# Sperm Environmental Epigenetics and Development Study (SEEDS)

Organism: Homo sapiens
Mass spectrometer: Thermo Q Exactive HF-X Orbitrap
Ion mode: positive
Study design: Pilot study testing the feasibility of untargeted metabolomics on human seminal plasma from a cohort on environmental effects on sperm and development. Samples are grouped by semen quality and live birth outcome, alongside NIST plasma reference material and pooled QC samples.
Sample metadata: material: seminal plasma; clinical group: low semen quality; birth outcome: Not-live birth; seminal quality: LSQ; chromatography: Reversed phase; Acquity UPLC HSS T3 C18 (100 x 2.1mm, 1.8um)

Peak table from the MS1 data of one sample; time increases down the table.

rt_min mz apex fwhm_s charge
13.14 407.211 5.2e6 6 -
13.14 355.188 5.1e6 8 1
13.14 149.023 4.0e6 6 -
13.14 317.211 4.0e6 6 -
13.14 351.253 3.5e6 6 -
13.14 273.221 3.3e6 4 -
13.14 299.201 3.0e6 6 -
13.14 163.039 2.0e6 6 -
13.14 422.175 2.0e6 4 -
13.14 181.050 1.8e6 6 -
13.14 205.122 1.5e6 6 -
13.14 251.128 1.4e6 11 -
13.14 381.201 1.4e6 4 -
13.14 432.311 8.8e5 14 -
13.14 203.143 7.2e5 15 -
13.14 305.172 7.0e5 8 -
13.17 391.245 1.5e6 8 -
13.19 419.241 8.4e5 11 -
13.25 316.285 2.2e6 5 -
13.27 296.220 2.8e6 5 -
13.27 221.151 8.1e5 8 -
13.30 353.230 1.9e7 6 1
13.30 310.235 2.5e6 5 -
13.30 256.227 2.3e6 5 -
13.33 209.154 2.1e6 5 -
13.35 311.219 7.3e6 6 1
13.38 120.979 2.3e7 11 -
13.38 279.193 6.6e5 9 -
13.40 135.117 9.5e6 6 -
13.40 153.128 8.4e6 6 1
13.40 95.086 2.4e6 6 -
13.40 109.101 2.4e6 6 -
13.40 121.101 1.9e6 6 -
13.40 91.054 1.8e6 6 -
13.40 107.086 1.5e6 8 -
13.40 251.198 1.2e6 5 -
13.40 105.070 1.0e6 6 -
13.40 265.177 8.4e5 12 -
13.43 269.172 1.1e6 8 -
13.45 163.988 1.3e7 171 -
13.45 121.017 1.6e6 304 -
13.48 258.279 3.1e6 6 -
13.48 239.128 1.3e6 5 -
13.51 370.205 9.8e6 5 -
13.51 387.216 1.2e6 8 -
13.53 191.180 1.8e7 5 -
13.53 135.117 8.6e6 5 -
13.53 109.101 2.6e6 8 -
13.53 121.101 1.7e6 5 -
13.53 107.086 1.6e6 5 -
13.53 832.501 1.1e6 8 1
13.56 223.206 1.3e7 5 -
13.56 209.190 1.2e7 5 -
13.56 153.128 8.0e6 6 -
13.56 221.117 5.0e6 8 -
13.56 95.086 2.1e6 6 -
13.56 798.516 1.4e6 6 -
13.56 149.016 7.4e5 50 -
13.56 125.096 7.0e5 9 -
13.58 163.977 1.6e7 52 -
13.58 383.219 7.7e6 5 -
13.58 241.177 6.2e6 6 -
13.58 134.997 6.0e6 105 -
13.58 272.295 3.2e6 8 -
13.58 361.237 2.8e6 5 -
13.58 335.222 2.2e6 12 -
13.58 209.154 1.7e6 5 -
13.58 119.987 6.8e5 356 -
13.61 120.979 2.6e7 13 -
13.61 196.003 1.7e7 83 -
13.61 163.988 1.4e7 13 -
13.61 182.024 1.4e7 28 1
13.61 181.038 1.1e7 294 -
13.61 177.007 5.7e6 279 -
13.61 185.974 1.0e6 178 -
13.64 293.209 3.1e6 14 -
13.64 136.004 3.0e6 278 -
13.64 193.038 1.9e6 313 -
13.64 331.188 1.4e6 9 -
13.66 149.009 7.4e5 33 -
13.69 235.167 6.9e5 22 -
13.72 151.005 2.2e7 16 -
13.72 103.007 4.0e6 291 -
13.72 135.033 3.6e6 222 -
13.74 120.979 2.6e7 6 -
13.74 272.295 3.9e6 6 -
13.74 325.198 1.3e6 8 -
13.74 332.331 1.3e6 6 -
13.77 331.188 1.2e7 5 -
13.77 385.235 3.8e6 6 -
13.77 267.193 7.4e5 6 -
13.79 299.162 1.5e7 6 -
13.79 133.035 7.6e6 330 -
13.79 201.043 4.8e6 223 -
13.79 316.285 3.3e6 8 -
13.79 161.096 3.0e6 5 -
13.79 233.070 1.5e6 217 -
13.82 118.979 1.9e7 16 -
13.82 249.185 3.1e6 5 -
13.84 129.030 8.7e6 157 -
13.84 257.151 3.6e6 5 -
13.84 255.021 8.2e5 109 -
13.87 253.214 1.1e7 9 -
13.87 221.151 1.7e6 9 -
13.87 337.235 1.5e6 6 -
13.92 151.005 2.2e7 8 -
13.92 384.220 8.6e6 6 -
13.95 163.988 1.5e7 16 -
13.95 122.975 1.1e7 102 -
13.95 219.174 6.0e6 5 -
13.95 172.979 2.0e6 253 -
13.95 293.127 9.1e5 6 -
13.95 119.086 9.0e5 5 -
13.95 344.316 7.8e5 8 -
13.98 99.080 1.5e7 425 -
13.98 357.204 3.3e6 6 -
13.98 335.220 1.3e6 8 -
13.98 317.211 1.1e6 5 -
13.98 149.009 7.0e5 28 -
14.00 301.141 4.0e6 6 -
14.00 181.050 1.8e6 6 -
14.03 281.172 2.4e6 10 -
14.03 176.975 8.5e5 328 -
14.03 782.521 8.3e5 13 1
14.06 191.086 4.8e6 5 -
14.06 277.120 1.8e6 5 -
14.08 138.984 1.3e6 148 -
14.11 174.976 1.3e6 306 -
14.11 152.009 9.2e5 218 -
14.11 284.331 7.4e5 9 -
14.14 163.988 1.5e7 16 -
14.14 337.235 4.3e6 6 -
14.14 291.193 1.1e6 13 -
14.16 221.154 1.0e6 9 -
14.19 365.136 6.7e6 6 -
14.19 243.136 3.5e6 6 -
14.19 161.096 2.6e6 6 -
14.19 163.075 2.6e6 8 -
14.19 289.177 1.9e6 5 -
14.22 357.204 1.7e7 5 -
14.22 317.211 6.6e6 5 -
14.22 335.222 4.6e6 5 -
14.22 255.193 3.5e6 8 -
14.22 93.055 1.9e6 423 -
14.27 339.251 8.5e6 6 -
14.27 369.261 9.4e5 5 -
14.32 91.054 2.3e7 5 -
14.32 313.143 1.9e7 5 -
14.35 342.337 3.9e6 6 -
14.37 149.011 1.7e6 13 -
14.37 100.084 9.8e5 413 -
14.40 122.975 1.2e7 25 -
14.40 205.086 2.8e6 5 -
14.40 121.029 2.0e6 5 -
14.40 363.111 1.8e6 6 -
14.40 75.284 1.7e6 6 -
14.40 195.065 1.4e6 5 -
14.40 217.016 1.4e6 230 -
14.40 281.172 1.3e6 5 -
14.40 134.036 9.9e5 302 -
14.42 782.521 6.9e5 6 -
14.45 356.352 9.2e5 6 -
14.50 163.988 1.6e7 16 -
14.50 129.030 1.0e7 39 -
14.50 219.174 6.8e6 5 -
14.50 273.182 1.0e6 9 -
14.53 134.118 2.4e7 79 -
14.53 151.005 2.2e7 9 -
14.53 339.251 1.9e7 5 -
14.53 313.274 5.2e6 5 -
14.53 293.209 4.1e6 6 1
14.53 281.247 3.2e6 9 -
14.53 285.242 1.3e6 5 -
14.53 171.010 8.0e5 136 -
14.56 289.177 2.1e6 6 -
14.56 155.070 6.8e5 6 -
14.61 161.024 6.5e5 208 -
14.63 372.347 4.3e6 5 1
14.63 131.962 3.5e6 285 -
14.63 185.985 8.9e5 150 -
14.63 191.983 8.1e5 235 -
14.71 295.224 1.5e6 6 -
14.74 196.014 1.1e6 223 -
14.74 155.956 6.8e5 166 -
14.77 411.094 2.5e6 6 -
14.79 269.209 2.8e6 8 -
14.79 319.224 2.2e6 5 -
14.82 317.209 8.4e5 13 -
14.84 151.005 2.2e7 33 -
14.84 163.988 1.6e7 25 -
14.84 123.099 1.0e6 125 -
14.84 150.008 9.8e5 181 -
14.87 344.316 2.4e6 6 -
14.92 370.368 2.1e6 6 -
14.92 263.198 7.6e5 17 -
14.95 168.980 2.6e7 162 -
14.95 83.060 1.1e7 127 -
14.95 395.277 3.4e6 5 -
14.95 117.982 1.1e6 212 -
15.03 139.075 1.9e6 8 -
15.03 166.988 1.2e6 71 -
15.03 118.124 1.0e6 8 -
15.08 73.065 1.3e7 116 -
15.08 75.044 1.1e7 52 -
15.11 319.224 4.6e6 8 1
15.11 395.277 3.6e6 5 -
15.13 321.240 2.2e6 11 1
15.13 311.219 1.7e6 6 -
15.16 305.247 8.9e6 6 -
15.16 283.224 3.8e6 6 -
15.16 156.953 1.6e6 190 -
15.19 397.293 2.1e6 6 -
15.19 758.368 9.6e5 56 2
15.24 151.005 2.1e7 16 -
15.24 118.979 1.7e7 16 -
15.24 122.975 1.3e7 10 -
15.24 80.948 2.7e6 171 -
15.24 369.352 2.0e6 29 1
15.24 153.959 1.8e6 183 -
15.27 163.988 1.5e7 17 1
15.27 129.030 1.3e7 11 -
15.27 759.864 1.9e6 61 2
15.27 307.224 1.2e6 18 -
15.27 186.982 8.8e5 215 -
15.27 153.058 6.4e5 212 -
15.29 75.044 1.2e7 13 -
15.29 154.956 5.0e6 222 -
15.29 283.224 2.7e6 5 -
15.32 122.975 1.3e7 17 -
15.32 309.240 1.2e6 6 -
15.32 281.245 6.5e5 21 -
15.35 134.118 2.5e7 6 -
15.35 757.867 1.0e6 83 -
15.37 116.986 2.2e7 13 -
15.37 331.224 1.2e6 6 -
15.40 172.979 1.2e6 8 -
15.43 228.232 2.1e6 8 -
15.45 283.263 1.1e6 9 -
15.48 321.240 1.0e7 9 1
15.48 313.274 2.2e6 13 -
15.48 419.277 1.2e6 6 -
15.48 139.076 1.0e6 21 -
15.48 118.124 8.8e5 5 -
15.51 365.193 3.6e6 5 -
15.53 285.242 2.3e7 8 -
15.56 297.240 3.4e6 6 -
15.64 151.005 2.0e7 6 -
15.64 116.986 1.6e7 29 -
15.64 167.988 2.2e6 180 -
15.64 425.109 1.2e6 6 -
15.64 172.979 1.1e6 34 -
15.66 277.214 8.9e5 10 -
15.66 295.261 6.5e5 16 -
15.69 297.240 3.8e6 5 -
15.69 311.256 2.1e6 10 -
15.74 118.979 1.4e7 8 -
15.74 341.266 5.7e6 10 -
15.74 107.049 3.7e6 49 -
15.74 553.460 3.4e6 46 1
15.77 151.005 1.9e7 6 -
15.77 167.983 1.5e7 37 -
15.77 75.044 1.4e7 29 -
15.77 101.096 1.4e7 33 -
15.77 122.975 1.4e7 14 -
15.88 339.251 1.9e7 8 -
15.88 480.309 1.4e7 5 -
15.88 121.987 1.0e7 206 -
15.88 277.214 2.1e6 6 -
15.90 73.065 1.7e7 53 -
15.90 83.060 1.5e7 53 -
15.93 151.005 1.9e7 10 -
15.93 171.138 1.0e6 6 -
15.96 129.030 1.7e7 27 -
15.96 108.081 8.4e6 149 -
15.98 122.975 1.5e7 18 -
15.98 652.516 3.6e6 6 -
15.98 309.276 9.8e5 13 -
15.98 74.068 8.1e5 132 -
16.01 166.981 6.4e5 19 -
16.06 151.005 1.9e7 9 -
16.06 75.044 1.6e7 11 -
16.06 337.271 9.6e6 6 1
16.06 297.279 2.1e6 5 -
16.09 156.956 4.4e6 158 -
16.09 335.256 2.0e6 8 -
16.09 355.282 1.8e6 14 -
16.12 73.065 1.8e7 19 -
16.12 121.987 1.1e7 14 -
16.12 464.314 6.9e6 5 -
16.17 525.381 1.6e7 6 -
16.17 282.279 8.0e6 4 -
16.17 813.685 3.5e6 7 1
16.17 316.284 8.1e5 10 -
16.19 95.086 1.7e7 4 -
16.19 109.101 1.1e7 4 -
16.19 433.209 1.1e7 5 -
16.19 431.209 7.3e6 10 -
16.19 81.070 5.9e6 4 -
16.19 123.117 4.9e6 4 -
16.19 137.133 3.2e6 4 -
16.19 83.086 1.5e6 5 -
16.19 156.100 1.3e6 7 -
16.19 94.041 9.0e5 7 -
16.23 122.985 1.7e6 31 -
16.28 482.324 2.5e7 6 -
16.31 305.247 9.3e6 8 -
16.36 129.030 2.5e7 11 -
16.36 101.096 2.5e7 35 -
16.36 151.005 1.7e7 11 -
16.36 192.009 1.3e7 83 -
16.36 157.084 1.2e7 15 -
16.36 154.956 3.5e6 30 -
16.39 118.979 1.2e7 11 -
16.39 357.300 4.4e6 6 -
16.39 339.289 3.8e6 5 -
16.39 265.253 3.3e6 6 -
16.39 369.298 1.4e6 8 -
16.42 550.629 2.2e6 5 -
16.47 104.107 9.6e6 55 -
16.47 74.096 8.9e6 20 -
16.47 153.006 8.5e6 20 -
16.47 166.981 7.2e5 28 -
16.50 337.271 4.9e6 6 -
16.50 87.081 1.8e6 9 -
16.50 305.245 7.5e5 11 -
16.50 125.058 6.6e5 280 -
16.52 249.185 9.7e5 151 -
16.55 192.009 1.4e7 9 -
16.55 617.512 1.4e6 13 1
16.55 355.153 1.1e6 9 -
16.57 339.287 5.8e6 11 -
16.57 168.986 1.8e6 25 -
16.57 350.987 8.2e5 61 -
16.60 123.092 2.8e6 69 -
16.60 379.282 2.6e6 6 -
16.63 121.987 1.4e7 25 -
16.63 122.985 3.2e6 25 -
16.68 376.342 1.7e7 4 -
16.68 387.275 1.4e7 7 -
16.68 299.294 1.2e7 7 -
16.68 369.300 8.1e6 7 -
16.68 95.086 6.0e6 4 -
16.68 95.573 5.6e6 7 -
16.68 365.324 5.6e6 9 -
16.68 386.275 4.9e6 9 -
16.68 397.272 4.8e6 7 -
16.68 463.235 4.4e6 9 -
16.68 81.070 2.5e6 4 -
16.68 413.234 2.1e6 9 -
16.68 123.117 2.1e6 6 -
16.68 137.133 1.6e6 7 -
16.68 166.982 1.2e6 26 -
16.68 449.212 6.6e5 9 -
16.68 393.209 6.5e5 100 -
16.70 461.241 1.3e7 4 -
16.70 462.237 7.1e6 4 -
16.70 459.240 5.9e6 4 1
16.70 439.256 2.1e6 7 -
16.70 156.100 2.0e6 7 -
16.70 444.253 8.7e5 9 -
16.78 122.985 4.3e6 8 -
16.80 153.006 1.2e7 23 -
16.80 168.986 2.7e6 11 -
16.80 166.990 6.8e5 20 -
16.88 149.023 1.7e7 5 -
16.88 391.284 1.1e7 5 -
16.88 163.039 1.1e7 5 -
16.88 181.050 1.1e7 5 -
16.88 649.517 1.8e6 10 1
16.91 393.297 1.9e7 10 1
16.91 108.081 1.3e7 47 -
16.91 101.060 6.5e5 11 -
16.94 139.073 2.5e7 11 -
16.94 157.084 1.7e7 21 -
16.94 153.006 1.6e7 8 -
16.99 150.970 7.8e5 32 -
16.99 167.978 7.4e5 42 -
17.02 427.283 1.3e6 9 -
17.04 667.528 1.2e6 8 -
17.07 166.981 1.3e6 30 -
17.07 128.107 7.7e5 30 -
17.07 377.016 7.4e5 100 -
17.07 336.129 7.3e5 138 -
17.07 81.070 6.6e5 11 -
17.09 167.988 5.7e6 24 -
17.09 313.162 8.0e5 63 -
17.14 173.029 1.9e7 43 -
17.17 153.006 1.9e7 17 -
17.17 151.005 1.8e7 17 -
17.17 74.096 1.6e7 43 -
17.17 145.134 2.7e6 67 -
17.20 801.685 1.1e6 8 1
17.22 134.959 1.8e7 41 -
17.22 108.081 1.7e7 27 -
17.22 419.316 1.2e7 11 1
17.22 521.241 1.2e6 10 -
17.22 522.238 1.0e6 10 -
17.22 110.322 9.5e5 11 -
17.22 120.977 9.1e5 33 -
17.22 464.374 7.7e5 10 -
